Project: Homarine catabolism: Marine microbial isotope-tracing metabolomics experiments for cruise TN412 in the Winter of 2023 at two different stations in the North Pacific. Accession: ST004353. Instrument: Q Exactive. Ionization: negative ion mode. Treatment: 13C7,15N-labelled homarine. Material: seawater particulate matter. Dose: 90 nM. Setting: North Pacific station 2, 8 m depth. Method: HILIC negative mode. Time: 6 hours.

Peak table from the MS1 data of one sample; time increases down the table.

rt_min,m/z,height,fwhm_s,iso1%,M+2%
10.39,74.961,5.0e4,38,-,-
10.41,61.004,5.8e4,14,-,-
10.41,108.019,5.5e4,12,-,-
10.42,174.839,2.1e5,16,21,-
10.42,206.846,1.1e5,18,-,-
10.42,168.916,8.6e4,43,-,-
10.44,61.017,2.2e5,14,-,-
10.44,210.931,8.4e4,28,-,-
10.44,214.859,7.3e4,20,-,-
10.45,208.934,2.0e5,29,-,-
10.45,159.905,1.6e5,35,-,-
10.45,286.912,5.8e4,18,-,-
10.47,312.909,5.8e4,26,-,-
10.47,330.919,4.9e4,20,-,-
10.47,207.846,4.7e4,6,-,-
10.48,156.911,1.0e5,35,-,-
10.48,158.908,1.0e5,25,-,-
10.48,269.115,4.3e4,12,-,-
10.48,214.937,4.0e4,12,-,-
10.50,186.882,1.0e5,23,-,-
10.50,222.815,9.3e4,17,-,-
10.50,105.018,7.1e4,10,-,-
10.50,212.862,5.5e4,24,-,-
10.50,143.045,5.4e4,8,-,-
10.50,282.771,4.5e4,11,-,-
10.51,226.809,1.3e5,16,-,-
10.51,188.879,1.2e5,26,-,-
10.51,170.913,6.9e4,45,-,-
10.51,225.812,6.5e4,11,-,-
10.51,227.810,4.4e4,13,-,-
10.51,155.011,4.3e4,7,-,-
10.53,224.812,1.8e5,16,-,-
10.53,228.806,7.5e4,14,-,-
10.53,136.880,5.5e4,34,-,-
10.53,190.877,5.3e4,31,-,-
10.55,208.843,8.0e4,21,-,-
10.56,89.013,6.2e4,27,-,-
10.56,188.847,5.3e4,14,-,-
10.56,240.789,4.8e4,11,-,-
10.56,127.050,4.7e4,9,-,-
10.56,232.925,4.7e4,28,-,-
10.56,170.996,3.8e4,57,-,-
10.58,121.051,2.4e5,6,-,-
10.58,145.051,2.4e5,12,-,-
10.58,130.040,1.9e5,11,-,-
10.58,162.838,1.9e5,4,-,-
10.58,197.808,1.8e5,6,-,-
10.58,131.035,1.8e5,11,-,-
10.58,160.841,1.8e5,4,-,-
10.58,122.035,1.7e5,8,-,-
10.58,133.051,1.5e5,11,-,-
10.58,136.051,1.5e5,6,-,-
10.58,66.009,1.4e5,11,-,-
10.58,159.067,1.3e5,8,-,-
10.58,105.045,1.2e5,13,-,-
10.58,107.043,1.2e5,14,-,-
10.58,90.009,1.1e5,10,-,-
10.58,82.029,9.8e4,11,-,-
10.58,110.035,9.7e4,6,-,-
10.58,175.062,8.3e4,10,-,-
10.58,204.848,7.5e4,20,-,-
10.58,99.019,7.4e4,20,-,-
10.58,198.078,6.0e4,11,-,-
10.58,202.073,5.1e4,12,-,-
10.58,284.768,4.0e4,12,-,-
10.58,158.046,3.9e4,8,-,-
10.58,173.046,3.8e4,13,-,-
10.59,172.062,4.8e4,21,-,-
10.65,187.061,5.9e4,9,-,-
10.73,92.959,3.3e5,59,-,-
10.73,61.001,1.2e5,7,-,-
10.76,74.993,3.1e5,16,-,-
10.76,246.057,2.6e5,57,-,-
10.76,253.093,2.3e5,13,-,-
10.78,61.017,2.3e5,16,-,-
10.78,96.056,4.0e4,17,-,-
10.79,248.053,1.1e5,52,-,-
10.79,196.065,9.2e4,50,-,-
10.86,217.048,1.9e5,15,-,-
10.86,61.017,1.2e5,14,-,-
10.86,181.071,5.4e4,12,-,-
10.89,219.045,6.5e4,16,-,-
10.90,122.035,1.1e5,11,-,-
10.92,327.120,1.2e5,10,-,-
10.92,184.062,3.9e4,10,-,-
10.93,61.001,9.9e4,6,-,-
10.95,167.020,6.0e4,8,-,-
10.96,145.051,4.4e5,4,-,-
10.96,66.009,2.9e5,4,-,-
10.96,163.062,2.5e5,4,-,-
10.96,148.051,2.4e5,4,-,-
10.96,131.035,2.3e5,7,-,-
10.96,118.040,2.2e5,4,-,-
10.96,133.051,2.1e5,7,-,-
10.96,122.035,2.0e5,6,-,-
10.96,134.035,2.0e5,7,-,-
10.96,128.900,2.0e5,23,-,-
10.96,120.056,1.9e5,12,-,-
10.96,136.051,1.9e5,6,-,-
10.96,171.067,1.9e5,9,-,-
